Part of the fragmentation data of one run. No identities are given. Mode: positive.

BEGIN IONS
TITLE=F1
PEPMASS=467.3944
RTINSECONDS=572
113.9878 57
135.0010 35
158.9629 46
226.9529 43
265.9584 100
270.9781 35
329.0756 36
354.2543 48
391.2156 43
432.2709 55
453.4734 53
463.2386 29
464.2909 65
465.1729 49
END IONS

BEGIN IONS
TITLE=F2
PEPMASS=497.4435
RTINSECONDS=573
79.1111 16
158.9614 14
224.8809 13
226.9520 100
270.9718 13
294.9339 26
349.1341 16
362.9228 25
370.2299 13
441.8025 14
483.4052 15
494.5872 14
495.2372 14
495.2847 25
END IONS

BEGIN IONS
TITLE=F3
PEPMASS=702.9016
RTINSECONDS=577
153.0673 28
226.9518 100
362.9279 58
430.9140 54
566.8885 96
567.8925 26
634.8842 48
669.4966 87
669.9987 58
670.0579 34
671.0319 29
699.0292 37
700.6791 45
701.3990 88
END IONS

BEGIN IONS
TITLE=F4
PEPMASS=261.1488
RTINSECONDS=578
147.0876 79
218.8641 48
248.8431 56
259.0806 88
259.1229 100
END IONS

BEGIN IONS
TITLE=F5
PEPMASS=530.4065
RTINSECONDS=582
158.9632 68
226.9544 81
245.1024 94
257.0592 74
310.0000 100
330.2397 68
395.9184 77
412.8294 79
465.2054 81
510.6581 79
527.3416 72
527.4241 100
527.8947 85
528.4532 77
END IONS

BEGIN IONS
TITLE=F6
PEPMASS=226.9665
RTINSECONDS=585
90.9832 44
147.0921 42
154.0610 41
158.0910 28
158.9638 100
169.0782 50
176.0756 38
182.1022 16
185.0980 70
187.1206 11
197.1133 55
198.1092 37
211.0994 47
212.1271 28
END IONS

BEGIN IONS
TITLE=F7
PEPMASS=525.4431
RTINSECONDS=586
124.0883 36
173.0860 35
187.0961 40
254.7191 36
287.1974 35
293.2353 33
318.8746 34
356.9979 43
388.8499 59
490.3035 35
522.2486 36
523.4227 47
523.6072 100
523.8416 43
END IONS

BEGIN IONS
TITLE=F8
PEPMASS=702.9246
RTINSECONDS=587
158.9620 14
226.9513 100
291.8907 11
362.9149 16
430.9171 27
498.9015 17
566.8861 30
591.3244 14
637.4673 21
669.5075 34
669.9988 29
670.5106 20
699.5734 35
701.3891 11
END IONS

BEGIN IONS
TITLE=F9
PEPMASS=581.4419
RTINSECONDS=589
120.9912 42
158.9685 44
181.0941 45
324.9305 48
364.7863 55
378.9117 49
393.3803 45
407.1839 45
411.3105 55
445.9497 48
446.8800 58
447.9026 53
579.2784 44
579.3434 100
END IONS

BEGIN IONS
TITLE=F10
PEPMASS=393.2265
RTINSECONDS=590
155.9740 89
226.9466 80
241.1153 46
257.9342 82
270.9754 25
277.9980 64
292.1632 79
296.9551 59
324.9019 34
364.3759 64
391.0983 100
391.1809 25
END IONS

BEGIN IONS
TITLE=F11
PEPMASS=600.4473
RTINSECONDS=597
226.9543 65
255.2589 37
281.0549 38
362.9320 66
407.1827 35
430.9096 100
455.8748 32
465.9148 37
564.4297 33
596.4642 44
596.9649 33
597.4297 35
597.4631 50
598.5267 39
END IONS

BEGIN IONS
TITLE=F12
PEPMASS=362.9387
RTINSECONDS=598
90.9756 23
97.0215 20
107.0699 24
158.9636 65
226.9502 100
226.9957 20
227.9558 23
262.8212 24
263.0245 25
294.9382 22
298.9470 22
361.1060 41
361.1381 24
361.1628 54
END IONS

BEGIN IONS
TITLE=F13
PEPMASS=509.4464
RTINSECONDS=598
220.2199 42
293.9888 33
315.1787 42
381.2622 38
413.2696 34
421.2085 44
454.2028 45
465.1682 30
470.3115 36
507.1892 46
507.3255 72
507.5589 38
507.6666 44
507.8190 100
END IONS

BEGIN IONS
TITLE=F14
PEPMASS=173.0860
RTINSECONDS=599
107.9675 100
146.0898 66
148.0542 68
158.9706 77
159.1061 74
163.9953 51
171.0607 72
END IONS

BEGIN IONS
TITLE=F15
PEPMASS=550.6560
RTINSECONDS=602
224.9969 27
247.9356 29
263.8768 33
288.2196 32
296.3314 59
298.3462 100
299.3500 26
313.1641 26
351.9054 29
427.2989 32
519.0099 28
532.5442 29
541.5280 33
547.1533 36
END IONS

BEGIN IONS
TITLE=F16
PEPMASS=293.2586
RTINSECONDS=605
98.0628 19
113.9810 13
127.1110 21
140.1142 21
143.1241 13
150.9442 18
157.1410 16
158.9621 51
160.1320 100
160.9330 12
161.1395 9
191.8561 9
226.9483 15
261.1291 14
END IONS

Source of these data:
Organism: Homo sapiens
MS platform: maXis
Material: skin swab
Extract: ethanol-water (1:1)
Method: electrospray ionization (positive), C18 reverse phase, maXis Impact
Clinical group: healthy
Title: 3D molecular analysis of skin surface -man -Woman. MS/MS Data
